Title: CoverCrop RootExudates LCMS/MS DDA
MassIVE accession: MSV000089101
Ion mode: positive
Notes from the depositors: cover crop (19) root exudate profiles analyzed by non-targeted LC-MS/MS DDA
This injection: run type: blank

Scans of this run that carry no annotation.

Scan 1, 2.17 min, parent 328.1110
# VS [above 50% of base peak]
120.080, 264.126
# S [15-50%]
103.058, 120.088, 127.085, 132.079, 132.087, 171.080, 198.083, 246.110, 246.124, 292.124, 310.129
# M [4-15%]
112.043

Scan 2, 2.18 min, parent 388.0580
# VS [above 50% of base peak]
97.078, 99.094, 260.092
# S [15-50%]
97.085, 129.046, 150.032, 150.042, 162.026, 209.075, 226.103, 228.021, 260.082, 261.098, 324.093

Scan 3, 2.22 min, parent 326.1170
# VS [above 50% of base peak]
164.094
# S [15-50%]
165.107, 194.114, 196.138, 221.909
# M [4-15%]
96.083, 111.090, 125.064, 168.077, 173.974, 184.115, 194.105, 194.131, 245.068

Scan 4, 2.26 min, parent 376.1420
# VS [above 50% of base peak]
201.124
# M [4-15%]
86.100, 88.040, 141.108, 156.098, 172.104, 183.115, 184.085, 192.063, 202.127, 245.920, 290.020, 298.144, 320.047

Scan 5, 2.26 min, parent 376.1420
# VS [above 50% of base peak]
201.125
# S [15-50%]
86.098, 148.065, 148.072, 156.101, 216.122, 293.151
# M [4-15%]
113.030, 139.039, 141.108, 150.092, 183.106, 330.093, 359.185

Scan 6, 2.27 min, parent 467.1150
# VS [above 50% of base peak]
335.097
# S [15-50%]
203.055, 251.042, 274.194, 276.006, 293.131, 335.083, 335.114, 467.111
# M [4-15%]
121.041, 150.041, 176.063, 278.076, 366.757

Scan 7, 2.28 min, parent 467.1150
# VS [above 50% of base peak]
335.094
# S [15-50%]
203.056, 335.109
# M [4-15%]
97.082, 168.077, 176.039, 226.996, 249.087, 254.046, 291.150, 322.178, 407.139, 435.126, 457.221

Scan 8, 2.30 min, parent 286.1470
# VS [above 50% of base peak]
240.082
# S [15-50%]
97.084, 222.073
# M [4-15%]
113.030, 116.076, 125.974, 132.079, 134.061, 153.982, 154.092, 161.010, 169.083, 209.139, 223.057

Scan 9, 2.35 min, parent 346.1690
# VS [above 50% of base peak]
86.096
# S [15-50%]
176.106, 185.071, 185.165
# M [4-15%]
72.078, 80.058, 123.092, 134.048, 136.118, 175.063, 196.137, 201.117, 231.088, 287.115

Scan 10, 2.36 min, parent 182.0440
# VS [above 50% of base peak]
97.970
# S [15-50%]
56.941, 81.045, 95.061, 97.975, 126.062
# M [4-15%]
68.051, 99.933, 100.936, 100.959, 109.076, 110.040, 121.075, 124.900

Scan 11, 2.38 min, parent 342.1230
# VS [above 50% of base peak]
195.072, 283.081
# S [15-50%]
151.037, 151.055, 195.063, 196.077, 239.060
# M [4-15%]
120.064, 150.101, 152.043, 185.077, 213.088, 254.138, 282.015

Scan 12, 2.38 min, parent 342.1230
# VS [above 50% of base peak]
195.070, 283.082
# S [15-50%]
195.061
# M [4-15%]
98.067, 122.041, 123.044, 132.063, 143.034, 146.032, 175.048, 196.072, 268.966, 284.092, 296.088

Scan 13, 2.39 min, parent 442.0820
# VS [above 50% of base peak]
242.081, 306.079
# S [15-50%]
308.162, 370.068, 370.082
# M [4-15%]
97.083, 99.088, 152.053, 163.052, 173.058, 208.091, 209.095, 243.064, 378.110

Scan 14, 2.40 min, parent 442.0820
# VS [above 50% of base peak]
306.076
# S [15-50%]
242.082
# M [4-15%]
95.063, 97.078, 99.089, 99.098, 122.064, 171.126, 207.996, 208.087, 208.102, 227.091, 243.084, 407.064

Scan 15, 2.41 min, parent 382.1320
# VS [above 50% of base peak]
220.120
# S [15-50%]
120.084, 136.073, 224.145
# M [4-15%]
141.104, 156.079, 202.112, 207.007, 221.119, 232.162, 245.996, 257.073, 264.152, 295.144

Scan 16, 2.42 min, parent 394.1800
# VS [above 50% of base peak]
244.156
# S [15-50%]
226.145, 245.164
# M [4-15%]
73.030, 86.098, 123.092, 168.105, 182.055, 227.078, 227.143, 252.059, 323.671, 330.090, 376.196

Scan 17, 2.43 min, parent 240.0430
# VS [above 50% of base peak]
222.066
# S [15-50%]
93.041, 169.076, 183.944, 186.052, 204.058, 212.062, 213.057, 213.069, 214.063, 223.099
# M [4-15%]
114.090, 152.033, 157.095

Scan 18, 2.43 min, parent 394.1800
# VS [above 50% of base peak]
244.156
# S [15-50%]
376.197
# M [4-15%]
97.052, 97.081, 127.059, 140.068, 173.072, 177.096, 226.145, 226.169, 244.135, 262.165, 266.081, 296.081

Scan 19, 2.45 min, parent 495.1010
# VS [above 50% of base peak]
413.113, 477.111
# S [15-50%]
202.100, 204.112, 205.121, 205.139, 206.128, 215.058, 224.147, 236.101, 301.079, 368.131, 413.133, 459.725

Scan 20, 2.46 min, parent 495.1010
# VS [above 50% of base peak]
413.115
# S [15-50%]
129.106, 204.111, 204.120, 205.121, 206.127, 349.117, 367.128, 477.111
# M [4-15%]
217.040, 315.147, 350.112, 414.121, 477.125

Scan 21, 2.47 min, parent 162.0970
# VS [above 50% of base peak]
146.099
# S [15-50%]
98.025, 120.089, 121.089
# M [4-15%]
80.055, 85.003, 104.054, 105.039, 106.070, 118.064, 118.072, 132.086, 146.074, 147.109

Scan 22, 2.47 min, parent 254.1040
# VS [above 50% of base peak]
151.039, 195.066
# S [15-50%]
195.073
# M [4-15%]
109.004, 111.090, 120.980, 123.038, 123.046, 139.042, 145.109, 154.082, 167.045, 171.033, 240.083

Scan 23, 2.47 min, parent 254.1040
# VS [above 50% of base peak]
151.038, 195.070
# S [15-50%]
196.070
# M [4-15%]
85.068, 93.073, 109.072, 111.091, 115.057, 123.038, 127.058, 136.070, 155.027, 157.089, 162.095

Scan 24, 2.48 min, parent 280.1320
# VS [above 50% of base peak]
120.078, 201.050, 202.045, 202.056
# S [15-50%]
95.068, 110.078, 119.040, 120.094, 136.061, 138.057, 158.096, 200.078, 233.088, 263.148

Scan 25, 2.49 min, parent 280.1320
# VS [above 50% of base peak]
120.086, 202.051
# S [15-50%]
120.079, 171.080, 201.048, 262.145
# M [4-15%]
130.065, 136.076, 162.050, 174.061, 175.086, 192.025, 200.071, 221.170

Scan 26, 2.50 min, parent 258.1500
# VS [above 50% of base peak]
114.094
# M [4-15%]
82.070, 95.065, 96.074, 96.081, 96.086, 100.076, 100.083, 111.043, 115.097, 129.111, 132.018, 178.116, 180.911

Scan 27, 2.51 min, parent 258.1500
# VS [above 50% of base peak]
114.091
# S [15-50%]
96.081, 178.133
# M [4-15%]
69.070, 82.067, 110.062, 111.049, 112.081, 127.079, 148.103, 178.122, 179.142, 206.116, 213.155

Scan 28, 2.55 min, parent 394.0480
# VS [above 50% of base peak]
232.091
# S [15-50%]
123.089, 266.078
# M [4-15%]
81.045, 121.080, 122.086, 123.100, 167.066, 182.047, 185.078, 186.034, 233.095, 311.840, 330.079

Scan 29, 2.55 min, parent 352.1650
# VS [above 50% of base peak]
280.168
# S [15-50%]
292.165
# M [4-15%]
109.052, 120.082, 143.126, 194.058, 210.071, 216.104, 221.089, 254.115, 263.024, 280.145, 281.177, 335.215

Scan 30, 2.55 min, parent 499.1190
# VS [above 50% of base peak]
331.097, 333.034
# S [15-50%]
130.048, 213.125, 230.070, 245.089, 301.103, 353.076, 372.119, 386.207, 409.085, 417.114, 439.799, 482.144
